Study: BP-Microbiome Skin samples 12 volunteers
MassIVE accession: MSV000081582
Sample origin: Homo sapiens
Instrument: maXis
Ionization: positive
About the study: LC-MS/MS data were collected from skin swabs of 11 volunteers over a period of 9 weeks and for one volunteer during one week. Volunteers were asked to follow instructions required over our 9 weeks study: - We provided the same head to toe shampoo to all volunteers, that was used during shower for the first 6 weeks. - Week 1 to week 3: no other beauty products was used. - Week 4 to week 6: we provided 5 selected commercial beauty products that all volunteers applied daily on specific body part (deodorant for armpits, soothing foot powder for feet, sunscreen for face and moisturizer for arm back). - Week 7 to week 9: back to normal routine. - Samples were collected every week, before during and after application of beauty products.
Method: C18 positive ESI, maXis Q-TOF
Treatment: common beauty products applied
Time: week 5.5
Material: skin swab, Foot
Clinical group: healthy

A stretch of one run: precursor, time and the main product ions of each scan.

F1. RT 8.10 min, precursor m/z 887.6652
173.1536:100 115.1111:64 231.1970:61 117.0908:41 175.1330:34 887.6558:33 307.2463:21 289.2400:20 249.1990:19 191.1753:16 243.1295:15 116.1152:14 101.0984:14 875.8971:14 174.1512:14 177.1468:14 142.1214:13 159.1348:13

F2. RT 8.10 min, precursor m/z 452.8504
115.1123:100 117.0921:96 173.1538:70 233.1768:51 175.1313:50 76.0790:38 118.0983:38 204.1702:37 258.2710:37 247.1696:33 272.2045:32 387.2663:32 203.1602:31 231.1946:31 177.1371:29 289.2360:28 214.1575:26 433.3000:26

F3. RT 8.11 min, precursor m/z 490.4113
217.1410:100 455.3737:91 456.3666:81 125.0961:79 313.2723:69 331.2946:59 455.4312:56 326.8266:51 185.0408:48 174.1433:46 239.2414:46 315.2720:46 325.2150:46 256.0363:45 488.2596:44 462.3959:42 306.9271:41 373.2633:40

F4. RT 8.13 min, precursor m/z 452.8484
173.1522:100 231.1987:63 175.1310:57 117.0929:51 338.1760:39 291.2173:39 196.8758:38 181.9495:34 232.1848:33 159.1398:33 116.0796:31 289.2462:31 424.3136:31 307.2476:30 406.8238:30 231.1758:29 289.7502:29 97.0623:28

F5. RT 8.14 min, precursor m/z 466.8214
466.8201:100 211.1600:40 186.1323:39 339.2809:35 214.1575:33 116.1161:32 107.9553:31 117.0928:31 445.3093:31 263.2339:30 97.1015:29 447.2861:29 330.1270:29 304.8584:28 82.0354:27 135.0982:26 185.1355:26 115.1136:26

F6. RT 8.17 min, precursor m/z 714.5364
714.5358:100 555.8344:27 706.5778:23 259.1041:22 298.7458:22 309.2896:20 95.0517:20 135.0036:19 249.1866:19 185.0842:18 431.7498:18 139.1557:17 683.0349:17 648.2635:16 161.0793:16 197.0945:16 265.1857:16 177.1152:16

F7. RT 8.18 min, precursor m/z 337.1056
151.0963:100 337.1045:67 132.9878:58 128.0078:50 232.9991:50 241.1931:43 319.2913:35 130.0333:33 295.9041:24 214.8681:22 157.9884:15 128.0596:11 218.7583:5

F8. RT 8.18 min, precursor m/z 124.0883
124.0876:100 107.0608:40 105.9509:9

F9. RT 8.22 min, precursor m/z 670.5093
670.5011:100 504.3226:32 165.0930:31 553.3956:30 117.0934:29 227.1256:29 539.1133:28 667.9966:28 175.0945:28 81.0357:27 543.2245:26 216.9305:26 184.8886:25 351.3087:25 668.4706:25 629.1279:25 99.1199:25 158.1459:25

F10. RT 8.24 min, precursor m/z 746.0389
173.1538:100 115.1111:91 117.0900:42 214.1581:38 269.7215:34 175.1326:32 231.1961:30 249.2067:27 174.0987:25 298.7411:25 287.1638:23 272.1964:23 327.7545:20 233.1823:20 101.0957:20 743.0593:20 357.7763:19 203.1624:19

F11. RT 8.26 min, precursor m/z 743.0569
173.1529:100 115.1130:50 233.1731:48 117.0909:45 269.7212:31 174.1405:27 298.7383:24 101.0955:22 301.7145:22 270.2262:20 175.1304:19 365.2819:19 739.0162:19 100.9069:18 214.1577:18 485.3364:18 160.1845:17 385.8027:17

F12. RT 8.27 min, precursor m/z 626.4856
626.4818:100 133.0854:58 101.0967:53 239.1563:50 205.1141:48 581.4735:48 281.2351:43 335.2500:42 239.0887:41 105.0686:37 369.2830:37 333.1930:37 141.0686:36 623.4291:35 289.2425:35 307.8469:35 424.7719:35 267.1702:34

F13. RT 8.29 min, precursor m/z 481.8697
115.1117:100 173.1530:68 117.0902:49 233.1756:47 231.1971:44 175.1300:38 174.1566:31 307.2436:25 232.2164:17 372.2420:16 105.0360:16 191.1586:16 234.1900:16 349.3173:15 118.0972:15 172.8287:15 176.1400:15 232.1810:15

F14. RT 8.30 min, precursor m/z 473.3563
115.1126:100 117.0901:84 473.3517:60 415.3561:53 368.8057:43 175.1293:42 231.1906:40 348.0218:40 184.8927:38 425.3170:36 434.3969:36 231.1151:35 190.1677:33 471.3686:33 404.7330:32 226.9393:31 306.9024:31 349.2541:31

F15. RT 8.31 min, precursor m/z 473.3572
117.0937:100 115.1108:84 173.1492:75 135.1051:54 79.0684:49 341.7679:46 193.9808:46 175.1338:45 471.3238:45 155.0361:43 157.1223:40 471.3640:40 349.2579:39 325.2434:38 118.9066:38 233.1651:36 336.8099:36 414.7002:35

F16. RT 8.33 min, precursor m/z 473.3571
117.0934:100 115.1113:50 117.0583:38 233.0018:33 424.7310:29 191.1477:28 313.2806:28 101.0987:25 236.9296:25 371.2225:25 219.0697:25 439.3040:24 131.1075:23 174.1484:23 223.1134:23 251.1924:23 454.3473:23 190.8977:22

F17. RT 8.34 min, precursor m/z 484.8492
173.1519:100 115.1110:64 117.0897:57 81.0321:43 405.3252:36 233.1711:35 231.1935:32 175.1381:26 174.1559:25 176.1457:24 214.0323:23 263.2014:22 465.3327:22 291.2170:22 101.0993:20 243.1759:20 129.0556:20 289.2290:20

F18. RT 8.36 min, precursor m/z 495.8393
495.8380:100 449.3849:59 173.1526:56 115.1122:54 81.0321:54 133.0868:50 99.0840:35 117.0926:33 165.1258:33 272.1878:33 135.0981:31 359.2628:29 272.2239:28 185.1353:28 438.7874:27 184.8893:27 123.0852:27 242.2838:27

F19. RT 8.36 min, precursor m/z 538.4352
538.4280:100 291.7328:55 303.9909:44 301.2278:42 355.1487:41 424.3173:41 521.4378:41 243.8490:40 535.8674:40 100.0480:39 179.0701:38 536.3784:38 521.3926:35 125.0559:34 309.1703:33 147.0813:32 158.9766:32 336.9175:31

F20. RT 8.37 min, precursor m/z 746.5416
115.1122:100 173.1532:99 117.0910:60 233.1793:45 311.2917:38 116.1151:34 231.1927:33 227.1987:31 471.2520:27 307.2487:26 310.2268:26 365.7845:26 273.2055:25 185.1299:24 116.9378:23 329.2459:23 407.3287:23 543.3809:23

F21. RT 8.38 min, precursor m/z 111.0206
106.0141:100 109.0166:76 107.0092:56 111.0170:56

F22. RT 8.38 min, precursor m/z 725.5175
725.5203:100 133.0847:88 717.5101:74 590.8537:57 593.3449:55 326.2262:55 691.5336:55 722.4958:53 178.1174:52 153.0596:51 125.0803:50 507.3391:50 719.5021:48 518.7264:46 182.0860:45 101.0606:44 177.1095:44 535.3564:44

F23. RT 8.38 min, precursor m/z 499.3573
465.3529:100 466.3498:55 499.3609:54 90.9813:39 453.3601:35 438.9870:31 167.1084:30 105.0726:29 95.0476:29 173.1528:29 439.4662:29 87.0411:28 497.3691:28 399.0736:27 497.8464:27 209.1187:25 229.1336:25 342.7643:25

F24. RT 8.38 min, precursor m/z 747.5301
173.1532:100 272.1936:71 357.2721:68 175.1333:55 185.1352:55 519.0615:54 101.0969:51 299.2574:51 250.2574:50 747.5360:50 269.7128:50 89.0744:49 231.1959:49 269.1265:48 365.2902:48 609.3588:47 243.1800:46 204.1585:44

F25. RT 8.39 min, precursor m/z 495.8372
184.8919:100 243.1788:99 133.0873:92 449.3840:90 99.1235:87 345.0573:81 93.0695:77 173.1619:77 197.1108:76 231.1663:76 195.1175:73 272.3156:70 266.7640:67 214.1543:66 219.1814:66 477.3997:66 235.1763:65 239.1408:65

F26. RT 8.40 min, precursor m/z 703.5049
703.5042:100 701.1868:30 89.0595:30 177.1150:28 694.9921:27 679.4540:23 133.0954:22 672.9973:22 143.1089:22 186.1240:22 458.3116:21 568.8969:21 117.0927:20 615.5535:20 99.0810:19 188.1991:19 696.4991:19 698.4680:19

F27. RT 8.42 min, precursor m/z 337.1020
272.3126:100 161.0942:96 140.0717:94 319.2935:87 335.2758:83 320.2970:68

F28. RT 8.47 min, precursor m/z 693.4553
693.4575:100 227.1232:25 171.1344:21 505.3355:19 227.1981:19 185.1192:17 363.1848:16 691.4366:16 228.2170:15 171.0978:14 233.1718:14 689.4509:13 270.7043:13 168.1025:13 247.2008:12 483.3766:12 509.3970:12 279.1456:12

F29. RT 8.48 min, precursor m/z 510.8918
115.1126:100 173.1538:37 117.0913:33 175.1302:23 291.2127:20 81.0310:17 508.5792:17 485.3383:17 175.1626:16 231.1951:16 203.1563:15 482.3676:15 214.1535:15 298.7420:13 185.1349:12 233.1811:12 232.2075:12 101.0955:12

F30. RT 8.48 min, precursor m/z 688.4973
227.1271:100 483.3638:83 654.4757:72 417.2465:66 89.9321:65 397.2242:65 655.4650:60 117.0926:58 686.4958:58 336.2228:53 415.2331:53 177.1149:50 466.6846:48 230.1370:47 496.6944:47 377.1678:47 375.2437:46 213.1085:45
